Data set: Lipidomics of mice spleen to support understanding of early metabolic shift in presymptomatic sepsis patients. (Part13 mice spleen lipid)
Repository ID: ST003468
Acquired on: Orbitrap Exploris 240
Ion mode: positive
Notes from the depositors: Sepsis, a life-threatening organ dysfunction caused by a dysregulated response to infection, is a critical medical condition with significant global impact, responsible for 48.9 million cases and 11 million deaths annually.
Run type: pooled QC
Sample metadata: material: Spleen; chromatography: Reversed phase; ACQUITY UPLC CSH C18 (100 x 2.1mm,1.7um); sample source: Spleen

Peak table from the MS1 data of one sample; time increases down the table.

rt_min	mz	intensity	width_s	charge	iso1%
6.89	954.244	2.1e6	12	1	89
6.89	933.126	1.6e6	9	1	77
6.90	772.528	1.8e6	7	1	53
6.91	973.257	4.7e5	10	-	-
6.92	812.323	1.1e6	6	1	71
6.92	894.301	4.5e5	20	-	-
6.94	728.520	8.6e5	9	1	42
6.94	1192.168	5.6e5	6	1	105
6.94	864.271	4.8e5	6	1	71
6.95	1164.137	1.5e6	7	1	107
6.95	1220.199	5.5e5	7	1	97
6.97	760.201	3.9e6	7	1	74
6.99	788.233	7.9e5	7	1	78
7.00	990.214	1.1e6	13	-	-
7.01	1000.268	1.8e6	9	1	88
7.02	1043.279	1.5e6	11	1	84
7.02	1003.267	9.1e5	10	1	54
7.02	966.281	7.7e5	7	1	85
7.02	875.181	6.3e5	7	1	79
7.03	986.216	3.9e6	12	1	88
7.03	1042.278	1.4e6	11	-	-
7.03	938.253	6.8e5	16	1	81
7.03	812.544	5.7e5	8	-	-
7.03	991.217	4.4e5	13	1	41
7.04	1074.287	1.0e6	14	1	97
7.04	1014.248	8.3e5	13	1	88
7.05	1077.286	6.5e5	14	1	67
7.08	686.219	4.4e6	9	1	61
7.09	858.525	1.0e6	8	1	54
7.09	874.491	7.2e5	8	1	45
7.09	580.192	4.3e5	7	1	52
7.11	896.165	4.5e5	7	1	80
7.12	729.590	1.0e6	9	1	49
7.13	792.590	6.6e6	8	1	45
7.14	858.600	4.4e6	8	1	52
7.14	804.266	6.9e5	11	1	59
7.14	1060.233	6.3e5	7	1	91
7.14	1063.225	4.3e5	10	-	-
7.15	840.196	4.2e5	3	-	-
7.17	747.189	1.6e6	9	-	-
7.17	357.068	5.6e5	7	-	-
7.18	786.311	6.1e6	7	1	71
7.18	359.029	2.4e6	7	1	33
7.18	749.216	8.8e5	8	-	-
7.18	766.573	7.8e5	10	-	-
7.18	729.235	6.5e5	7	-	-
7.18	760.272	5.9e5	8	-	-
7.19	429.089	3.2e6	7	1	38
7.19	766.190	2.3e6	7	1	67
7.19	445.120	2.1e6	6	1	31
7.19	771.274	1.9e6	7	-	-
7.19	299.062	1.6e6	8	1	22
7.19	758.277	1.5e6	7	-	-
7.19	785.284	1.3e6	8	-	-
7.19	651.146	1.0e6	7	-	-
7.19	684.204	8.8e5	7	-	-
7.19	745.400	8.2e5	6	-	-
7.19	653.145	6.3e5	7	-	-
7.19	373.099	5.9e5	8	-	-
7.21	745.191	4.1e6	7	-	-
7.21	746.189	3.4e6	8	-	-
7.21	355.070	2.7e6	7	1	27
7.21	203.086	2.0e6	7	-	-
7.21	759.279	1.3e6	5	-	-
7.21	268.979	1.1e6	7	-	-
7.21	795.275	6.1e5	6	-	-
7.21	751.212	5.7e5	7	-	-
7.21	308.026	4.8e5	4	-	-
7.22	790.247	5.8e6	7	1	75
7.22	765.192	2.6e6	8	-	-
7.22	652.148	7.2e5	7	-	-
7.22	285.010	7.2e5	7	-	-
7.22	225.043	6.4e5	7	-	-
7.23	816.263	1.5e6	6	1	70
7.23	818.279	1.2e6	29	-	-
7.23	297.083	9.8e5	6	-	-
7.23	519.138	6.2e5	9	-	-
7.23	671.242	6.1e5	18	-	-
7.23	750.216	5.3e5	9	-	-
7.23	300.145	5.3e5	62	-	-
7.24	836.199	3.3e6	11	1	74
7.24	893.259	7.9e5	7	-	-
7.24	892.259	7.8e5	7	-	-
7.24	820.280	6.4e5	32	-	-
7.25	968.262	1.4e6	7	1	76
7.25	864.232	1.4e6	8	1	57
7.25	940.232	8.1e5	7	1	93
7.26	839.198	1.1e6	13	-	-
7.26	738.509	7.0e5	5	-	-
7.26	954.242	4.5e5	4	-	-
7.28	910.218	1.7e6	7	1	90
7.28	819.278	7.5e5	28	-	-
7.28	881.283	6.6e5	5	-	-
7.28	454.462	5.5e5	7	-	-
7.29	909.545	2.3e6	9	1	60
7.29	925.515	1.1e6	8	1	60
7.29	892.303	7.4e5	16	1	68
7.29	1064.218	5.2e5	22	-	-
7.29	931.532	4.4e5	5	-	-
7.30	627.535	4.6e6	7	1	41
7.30	888.568	3.4e6	7	-	-
7.30	754.535	2.6e6	16	-	-
7.30	906.316	2.4e6	12	1	77
7.30	815.211	6.1e5	10	1	74
7.30	756.549	4.7e5	12	-	-
7.31	1075.284	8.3e5	9	-	-
7.31	915.198	5.7e5	5	-	-
7.32	932.623	7.2e5	8	-	-
7.32	841.624	5.4e5	9	-	-
7.34	1000.267	2.2e6	8	1	73
7.34	755.537	1.2e6	16	-	-
7.34	889.572	1.0e6	7	-	-
7.34	1076.287	1.0e6	7	1	53
7.34	742.577	1.0e6	8	1	40
7.34	840.624	5.4e5	9	-	-
7.34	960.650	4.4e5	4	-	-
7.35	858.600	3.5e6	9	1	64
7.35	801.544	1.0e6	6	2	136
7.35	1074.290	9.2e5	7	-	-
7.35	793.556	7.2e5	7	2	132
7.35	1192.828	6.8e5	5	-	-
7.35	1184.332	6.8e5	3	2	137
7.35	820.170	5.8e5	7	-	-
7.35	894.295	5.3e5	11	-	-
7.36	786.505	1.0e6	7	-	-
7.36	930.610	9.6e5	10	-	-
7.36	835.536	5.7e5	5	-	-
7.36	1235.300	5.2e5	5	-	-
7.36	729.589	5.1e5	8	-	-
7.37	783.496	2.0e6	8	-	-
7.37	762.531	1.4e6	7	1	42
7.37	872.538	1.0e6	7	1	46
7.37	410.761	9.7e5	7	2	63
7.37	783.450	8.5e5	7	-	-
7.37	1185.345	7.8e5	3	-	-
7.38	820.525	6.4e6	8	1	50
7.38	862.288	3.5e6	7	1	67
7.38	866.525	1.4e6	8	1	63
7.38	770.511	6.7e5	11	1	54
7.38	1193.327	6.0e5	6	1	62
7.38	860.609	5.9e5	8	-	-
7.38	1192.325	4.8e5	5	-	-
7.38	938.532	4.7e5	9	-	-
7.39	1218.325	5.1e5	6	2	164
7.40	805.050	9.1e5	8	1	39
7.40	787.508	5.8e5	7	-	-
7.40	931.610	5.7e5	8	-	-
7.40	855.661	5.0e5	11	-	-
7.42	768.591	2.1e6	8	1	46
7.45	748.527	4.0e6	8	1	51
7.46	806.261	4.8e5	5	1	37
7.47	984.237	5.0e5	7	1	85
7.48	722.513	8.5e5	8	1	43
7.49	586.438	5.6e5	6	-	-
7.50	788.233	2.6e6	8	1	73
7.50	680.481	5.5e5	8	-	-
7.51	884.259	6.2e6	8	-	-
7.51	867.239	1.4e6	9	-	-
7.53	761.129	8.4e5	5	-	-
7.53	659.527	7.9e5	6	-	-
7.53	767.562	7.0e5	8	-	-
7.53	862.182	7.0e5	8	-	-
7.53	389.397	4.4e5	12	-	-
7.54	868.242	1.0e6	8	1	53
7.54	841.153	4.7e5	10	-	-
7.55	879.242	2.9e6	8	-	-
7.55	885.259	2.6e6	8	1	36
7.55	913.199	1.3e6	7	-	-
7.55	224.128	1.0e6	105	-	-
7.55	841.197	8.7e5	6	1	42
7.55	803.162	8.4e5	8	1	45
7.55	823.182	6.0e5	5	-	-
7.55	728.144	4.6e5	6	-	-
7.56	861.182	2.0e6	7	-	-
7.56	766.561	1.8e6	8	-	-
7.56	893.256	1.5e6	8	-	-
7.56	892.259	1.2e6	8	-	-
7.56	834.219	1.1e6	8	-	-
7.56	818.606	9.8e5	8	1	61
7.56	754.575	7.7e5	8	-	-
7.56	972.167	5.4e5	7	1	93
7.56	842.155	5.3e5	5	-	-
7.56	843.154	4.8e5	7	1	77
7.56	792.231	4.8e5	6	-	-
7.57	577.519	6.8e5	5	-	-
7.57	729.122	6.5e5	6	1	55
7.57	859.129	6.0e5	7	-	-
7.57	879.157	5.6e5	7	-	-
7.57	727.143	5.4e5	7	-	-
7.57	714.250	4.4e5	7	-	-
7.59	864.230	3.4e6	7	1	69
7.59	878.242	3.4e6	8	-	-
7.59	536.504	1.7e6	7	1	28
7.59	912.200	1.5e6	8	-	-
7.59	914.196	1.3e6	7	1	59
7.59	834.528	1.2e6	9	1	47
7.59	822.178	1.0e6	8	-	-
7.59	880.591	1.0e6	7	1	45
7.59	835.216	1.0e6	8	-	-
7.59	858.131	5.7e5	9	-	-
7.59	788.544	4.4e5	7	-	-
7.60	830.567	2.9e6	14	-	-
7.60	802.161	1.3e6	7	-	-
7.60	518.493	1.1e6	7	1	41
7.60	1062.229	9.7e5	10	1	74
7.61	759.212	6.6e5	4	-	-
7.62	700.573	3.8e6	7	1	41
7.62	203.086	1.3e6	16	-	-
7.62	738.529	5.1e5	6	-	-
7.63	722.553	2.2e6	7	1	36
7.63	831.570	1.5e6	13	-	-
7.63	801.159	1.4e6	16	-	-
7.63	1060.236	1.1e6	7	1	82
7.63	846.540	1.0e6	7	1	48
7.63	682.563	6.9e5	7	-	-
7.63	850.491	4.3e5	10	-	-
7.64	720.553	1.5e6	7	-	-
7.64	831.657	8.5e5	8	1	61
7.65	673.153	1.7e6	8	-	-
7.65	986.219	1.2e6	11	1	95
7.65	726.164	8.0e5	8	-	-
7.65	203.081	8.0e5	16	-	-
7.65	398.762	7.7e5	10	-	-
7.66	790.576	4.4e6	8	1	49
7.66	796.525	3.8e6	9	1	56
7.66	802.246	3.2e6	6	-	-
7.66	803.248	2.9e6	6	-	-
7.66	862.287	1.7e6	10	-	-
7.66	842.522	1.5e6	9	-	-
7.66	688.182	6.0e5	8	-	-
7.66	810.261	5.4e5	7	-	-
7.67	777.541	8.5e5	7	2	95
7.67	727.163	8.1e5	6	-	-
7.67	579.105	7.1e5	8	-	-
7.67	580.107	5.0e5	6	-	-
7.67	1148.842	4.7e5	5	-	-
7.68	725.165	1.6e6	6	-	-
7.68	832.296	1.6e6	8	-	-
7.68	711.204	1.4e6	7	-	-
7.68	822.278	1.4e6	9	1	44
7.68	864.286	1.2e6	9	1	66
7.68	769.557	8.0e5	5	2	79
7.68	777.326	7.6e5	5	-	-
7.68	674.151	6.1e5	7	-	-
7.68	917.545	5.6e5	7	-	-
7.68	759.688	5.6e5	7	-	-
7.69	838.559	4.5e6	8	1	58
7.69	758.222	1.5e6	8	1	68
7.69	843.524	7.6e5	9	-	-
7.69	721.557	7.4e5	8	-	-
7.69	399.264	5.6e5	5	-	-
7.69	750.542	4.5e5	5	-	-
7.69	1182.829	4.4e5	6	-	-
7.71	781.187	5.6e6	9	-	-
7.71	782.188	4.5e6	9	1	74
7.71	686.183	1.4e6	8	1	67
7.71	791.248	1.2e6	8	1	61
7.71	848.541	9.5e5	8	1	29
7.71	816.622	5.8e5	10	1	73
7.72	797.161	6.2e6	9	1	81
7.72	747.189	1.2e6	8	1	37
7.72	790.248	1.0e6	8	-	-
7.72	712.203	7.7e5	9	-	-
7.72	713.200	6.1e5	8	1	72
7.72	910.511	5.9e5	11	1	50
7.73	863.287	1.5e6	11	-	-
7.73	833.294	1.2e6	8	1	76
7.73	667.177	1.0e6	8	1	68
7.74	985.236	4.8e5	10	-	-
7.75	690.507	7.0e5	10	1	59
7.79	1001.269	1.1e6	9	1	81
7.79	1000.268	1.0e6	10	-	-
7.79	878.285	8.9e5	9	1	82
7.79	892.301	6.4e5	16	1	72
7.80	852.248	4.6e6	5	-	-
7.80	1074.286	8.1e5	9	1	91
7.81	906.313	1.1e6	9	1	81
7.82	714.251	7.9e5	8	-	-
7.84	689.216	9.2e5	10	1	37
7.84	724.528	4.6e5	7	1	44
7.84	716.249	4.3e5	9	1	56
7.85	687.220	2.0e6	12	-	-
7.85	445.120	1.7e6	8	-	-
7.85	701.315	1.1e6	7	-	-
7.85	702.313	8.1e5	7	-	-
7.86	742.283	1.9e6	8	1	73
7.86	721.163	1.0e6	7	1	69
7.86	701.172	8.0e5	6	-	-
7.86	372.102	7.0e5	9	-	-
7.86	727.246	5.8e5	6	-	-
7.87	715.250	4.8e5	8	-	-
7.87	877.157	4.2e5	8	-	-
7.88	593.158	2.3e6	8	1	56
7.88	856.228	2.0e6	8	1	33
7.88	873.159	1.6e6	8	-	-
7.88	858.186	1.1e6	8	1	84
7.88	717.590	1.0e6	9	1	47
7.88	954.242	6.8e5	7	1	89
7.88	916.193	6.1e5	9	-	-
7.89	788.544	5.9e6	9	1	47
7.89	908.292	4.2e6	8	1	84
7.89	894.276	2.4e6	8	-	-
7.89	895.278	2.4e6	8	1	82
7.89	968.258	1.4e6	7	1	76
7.89	817.191	1.0e6	6	1	74
7.89	933.127	5.0e5	7	1	78
7.90	880.261	6.4e6	7	1	75
7.90	912.198	2.7e6	8	1	83
7.90	940.228	1.6e6	7	1	83
7.91	874.161	1.4e6	9	1	79
7.91	857.185	1.4e6	7	-	-
7.91	816.550	1.0e6	7	1	49
7.91	820.585	9.6e5	7	1	60
7.91	860.184	5.1e5	8	1	57
7.91	917.149	4.3e5	7	1	79
7.92	806.567	4.6e6	7	1	48
7.92	822.541	1.0e6	7	1	50
7.92	868.538	4.6e5	6	-	-
7.94	856.583	6.8e5	7	1	64
7.96	762.504	1.3e6	8	-	-
7.97	1044.203	5.3e5	3	1	76
7.98	989.213	6.9e5	8	-	-
7.99	860.615	7.7e5	2	-	-
8.01	1223.199	2.1e6	6	1	55
8.02	1220.199	2.0e6	7	-	-
8.03	1164.136	2.4e6	7	1	88
8.04	429.089	5.2e6	9	-	-
8.04	360.029	3.5e6	8	-	-
8.04	1221.202	2.7e6	5	-	-
8.04	976.280	2.7e6	8	1	55
8.04	227.022	2.4e6	9	-	-
8.04	373.098	1.3e6	8	-	-
8.04	297.083	1.2e6	9	-	-
8.05	268.978	6.3e6	10	-	-
8.05	285.010	6.2e6	8	-	-
8.05	951.282	5.7e6	9	-	-
8.05	939.287	3.9e6	9	1	63
8.05	938.286	3.8e6	10	-	-
8.05	958.298	3.6e6	10	-	-
8.05	361.026	3.1e6	9	-	-
8.05	909.247	2.7e6	10	-	-
8.05	430.089	2.6e6	9	-	-
8.05	231.571	2.6e6	9	-	-
8.05	950.283	2.6e6	11	-	-
8.05	372.102	2.1e6	9	-	-
8.05	950.198	2.0e6	10	-	-
8.05	519.138	1.8e6	9	-	-
8.05	231.442	1.4e6	8	-	-
8.06	308.026	3.8e6	9	-	-
8.06	248.059	2.0e6	9	-	-
8.06	911.249	1.6e6	6	-	-
8.06	231.814	1.1e6	7	-	-
8.07	817.212	6.6e6	8	-	-
8.07	932.217	3.8e6	7	1	37
8.07	281.051	2.4e6	9	-	-
8.07	231.064	2.1e6	10	-	-
8.07	269.978	1.9e6	8	-	-
8.07	231.820	1.8e6	10	-	-
8.08	833.225	5.5e6	8	-	-
8.08	975.281	2.8e6	8	-	-
8.08	894.228	2.0e6	6	-	-
8.08	231.563	2.0e6	7	-	-
8.10	371.101	6.3e6	8	-	-
8.10	225.043	4.6e6	8	-	-
8.10	445.120	4.4e6	8	1	47
8.10	949.195	4.1e6	10	-	-
8.10	231.071	3.6e6	10	-	-
8.10	231.321	2.9e6	8	-	-
8.10	879.283	2.8e6	10	-	-
8.10	906.313	2.6e6	7	-	-
8.10	878.282	2.5e6	9	-	-
8.10	415.037	2.1e6	9	-	-
8.10	223.064	1.8e6	8	-	-
8.10	431.086	1.6e6	7	-	-
8.11	341.018	2.4e6	8	-	-
8.12	793.593	3.3e6	12	-	-
8.12	911.221	2.6e6	6	-	-
8.12	266.999	1.6e6	6	-	-
8.13	834.225	4.4e6	10	1	65
8.16	912.215	2.7e6	8	-	-
8.16	360.363	8.2e5	60	-	-
8.17	914.290	1.3e6	9	-	-
8.17	740.521	9.3e5	4	-	-
8.17	702.236	8.5e5	4	-	-
8.17	922.309	7.3e5	6	-	-
8.18	861.184	2.4e6	8	-	-
8.19	879.243	2.1e6	8	-	-
8.19	796.584	1.4e6	6	1	59
8.19	866.245	1.3e6	9	-	-
8.19	867.247	1.3e6	7	-	-
8.19	744.260	1.2e6	22	-	-
8.19	769.548	7.1e5	5	-	-
8.20	745.153	3.2e6	7	1	73
8.20	692.559	2.8e6	7	1	37
8.20	878.157	1.1e6	8	-	-
8.20	788.519	7.5e5	6	-	-
8.22	878.241	1.6e6	7	-	-
8.22	837.214	7.7e5	8	-	-
8.23	752.607	4.8e6	8	-	-
8.23	885.259	2.6e6	8	1	33
